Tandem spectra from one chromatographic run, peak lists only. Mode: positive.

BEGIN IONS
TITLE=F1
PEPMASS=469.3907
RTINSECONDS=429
116.050 136
172.120 167
203.175 38
218.084 43
286.031 29
384.270 31
384.970 32
435.340 38
467.377 41
469.385 999
END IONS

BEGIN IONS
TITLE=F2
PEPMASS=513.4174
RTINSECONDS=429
114.129 94
116.057 91
165.167 57
173.166 63
260.171 114
261.156 103
286.175 114
320.013 77
344.145 66
443.356 83
472.347 68
511.391 43
513.419 999
END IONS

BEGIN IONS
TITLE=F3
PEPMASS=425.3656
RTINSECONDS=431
115.050 62
213.152 44
215.139 62
255.227 49
258.045 44
314.270 49
324.326 87
423.320 78
425.362 999
END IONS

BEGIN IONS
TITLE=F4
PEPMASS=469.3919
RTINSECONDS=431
116.057 121
147.112 62
172.114 180
268.020 90
309.284 56
311.181 53
368.352 62
427.293 59
428.295 70
448.201 90
454.403 62
467.328 65
469.389 999
END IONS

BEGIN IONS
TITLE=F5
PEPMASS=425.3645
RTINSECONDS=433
145.109 45
148.981 55
156.121 51
321.086 43
407.290 144
408.299 79
416.206 45
423.322 999
END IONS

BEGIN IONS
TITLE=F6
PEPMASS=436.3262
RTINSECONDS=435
171.151 189
299.222 165
324.199 171
364.244 128
365.256 140
380.252 999
381.264 305
406.258 305
420.285 445
421.290 262
422.312 146
434.182 97
END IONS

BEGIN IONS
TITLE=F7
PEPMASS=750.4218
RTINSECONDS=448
301.220 56
313.060 44
422.193 60
447.147 50
471.127 40
693.330 132
694.356 48
695.343 90
696.339 84
709.380 999
710.375 252
711.381 584
712.382 204
END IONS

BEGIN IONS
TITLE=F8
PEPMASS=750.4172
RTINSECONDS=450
631.421 42
693.344 129
709.382 999
710.383 287
711.379 429
712.378 61
END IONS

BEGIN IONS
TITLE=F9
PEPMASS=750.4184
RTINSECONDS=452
535.514 47
653.316 110
665.392 45
693.358 78
695.337 68
709.375 999
710.375 378
711.380 387
712.377 111
END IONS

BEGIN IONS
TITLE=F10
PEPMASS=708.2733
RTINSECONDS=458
280.113 77
299.031 140
315.036 102
333.065 234
343.039 73
383.088 204
415.109 111
416.117 81
419.096 98
433.112 90
461.068 102
463.067 77
597.154 81
651.203 106
667.241 999
668.238 444
669.238 430
685.234 83
END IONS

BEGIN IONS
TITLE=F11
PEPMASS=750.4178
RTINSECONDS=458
669.246 47
693.350 115
694.354 96
695.347 94
709.383 999
710.385 330
711.385 476
712.389 111
END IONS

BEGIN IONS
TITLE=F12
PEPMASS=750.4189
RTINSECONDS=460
215.047 47
260.170 41
269.097 47
617.503 80
693.345 85
695.353 64
709.388 999
710.389 392
711.384 598
712.395 112
END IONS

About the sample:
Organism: Pseudomonas aeruginosa
Instrument: microTOF LC
Preparation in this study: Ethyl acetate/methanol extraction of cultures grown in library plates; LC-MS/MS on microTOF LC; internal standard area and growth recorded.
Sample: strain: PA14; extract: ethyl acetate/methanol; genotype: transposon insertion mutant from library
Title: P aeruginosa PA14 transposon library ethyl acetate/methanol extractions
